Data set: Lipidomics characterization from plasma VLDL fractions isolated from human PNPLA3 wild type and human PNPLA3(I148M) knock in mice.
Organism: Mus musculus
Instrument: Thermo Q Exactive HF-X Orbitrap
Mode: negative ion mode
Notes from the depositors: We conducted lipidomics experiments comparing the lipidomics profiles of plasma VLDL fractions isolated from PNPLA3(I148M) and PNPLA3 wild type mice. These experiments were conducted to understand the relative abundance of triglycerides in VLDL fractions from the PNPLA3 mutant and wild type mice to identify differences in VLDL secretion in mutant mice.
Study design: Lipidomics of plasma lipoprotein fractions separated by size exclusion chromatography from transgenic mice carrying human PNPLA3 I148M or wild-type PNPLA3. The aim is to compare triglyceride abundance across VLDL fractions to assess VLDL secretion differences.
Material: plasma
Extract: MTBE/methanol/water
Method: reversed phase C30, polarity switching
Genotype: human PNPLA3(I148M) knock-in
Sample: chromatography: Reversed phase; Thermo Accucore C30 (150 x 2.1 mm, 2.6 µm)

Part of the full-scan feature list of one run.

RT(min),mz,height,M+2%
12.29,552.8773,7.3e5,-
12.29,343.1240,5.7e5,-
12.29,455.1519,4.9e5,-
12.30,329.1084,9.8e6,2
12.30,229.0942,1.7e6,-
12.30,777.6359,1.5e6,13
12.30,275.1001,9.5e5,-
12.30,299.0977,8.9e5,-
12.30,372.1136,7.7e5,-
12.30,871.5369,4.5e5,-
12.30,414.1247,4.5e5,-
12.30,457.1677,4.0e5,-
12.32,357.1035,4.1e7,2
12.32,248.9617,1.7e7,2
12.32,315.0928,6.0e6,2
12.32,797.6046,5.5e6,13
12.32,343.0877,5.0e6,2
12.32,286.0661,2.7e6,-
12.32,813.5996,2.3e6,16
12.32,265.0714,1.1e6,35
12.32,371.1189,1.1e6,8
12.32,244.0554,8.9e5,-
12.32,793.6309,8.2e5,17
12.32,369.1032,8.1e5,-
12.32,746.6120,7.9e5,10
12.32,355.0876,6.6e5,-
12.32,443.1518,6.2e5,-
12.32,287.0978,5.0e5,-
12.32,719.5882,4.8e5,45
12.33,312.0430,2.0e6,-
12.33,426.9683,1.9e6,6
12.33,383.0803,1.2e6,-
12.33,279.0869,1.2e6,31
12.33,346.8723,5.8e5,-
12.33,306.1060,5.4e5,-
12.33,348.8701,4.6e5,-
12.35,740.5485,5.2e6,11
12.35,280.9400,1.1e6,-
12.35,226.9785,1.0e6,-
12.35,384.9359,6.5e5,-
12.35,357.0649,4.4e5,-
12.36,248.9052,5.1e5,-
12.38,396.8915,1.4e6,34
12.38,456.9607,5.1e5,-
12.39,550.8802,6.1e5,-
12.39,520.9129,6.0e5,-
12.39,538.8612,5.8e5,-
12.41,504.9006,1.0e6,-
12.41,518.9160,9.3e5,-
12.41,554.8741,5.4e5,-
12.42,776.5468,1.3e6,10
12.44,249.0445,8.5e5,-
12.45,762.5098,7.4e6,12
12.47,773.5829,4.4e5,-
12.52,826.5627,8.0e7,15
12.52,206.6402,7.9e5,-
12.52,206.6465,5.4e5,-
12.52,766.5395,5.0e5,-
12.52,206.8910,4.0e5,-
12.54,894.5499,2.0e6,-
12.57,788.5257,1.4e6,16
12.58,248.9025,6.8e5,-
12.61,356.9012,4.7e5,-
12.63,852.5779,1.5e7,17
12.63,346.8721,4.7e5,-
12.64,920.5656,4.3e5,16
12.65,249.0479,6.3e5,-
12.68,864.5783,4.0e5,-
12.70,725.6431,6.6e5,-
12.71,872.5546,4.0e5,-
12.76,802.5627,1.5e8,13
12.76,870.5500,2.6e6,-
12.76,289.1157,1.9e6,-
12.76,215.1147,1.4e6,-
12.76,200.6403,1.4e6,-
12.76,742.5393,1.0e6,14
12.76,200.6463,9.8e5,-
12.76,200.8910,6.7e5,-
12.76,247.1051,6.1e5,-
12.76,200.8970,4.5e5,-
12.76,792.5315,4.2e5,50
12.77,243.1100,3.7e6,-
12.77,261.1207,1.0e6,-
12.80,909.5520,8.1e5,-
12.88,828.5780,1.6e7,14
12.88,738.5099,2.4e6,11
12.88,878.5934,4.6e5,16
12.89,896.5649,5.6e5,-
12.89,834.5677,5.1e5,-
12.95,248.8977,6.6e5,-
12.97,764.5254,2.3e6,13
12.97,248.9584,8.9e5,-
13.00,248.9048,6.5e5,-
13.04,864.5782,9.0e5,-
13.05,348.8699,9.1e5,-
13.08,560.8765,5.7e5,-
13.08,249.0501,5.3e5,-
13.10,714.5098,1.7e6,12
13.12,865.5904,7.8e5,-
13.12,840.5781,4.8e5,-
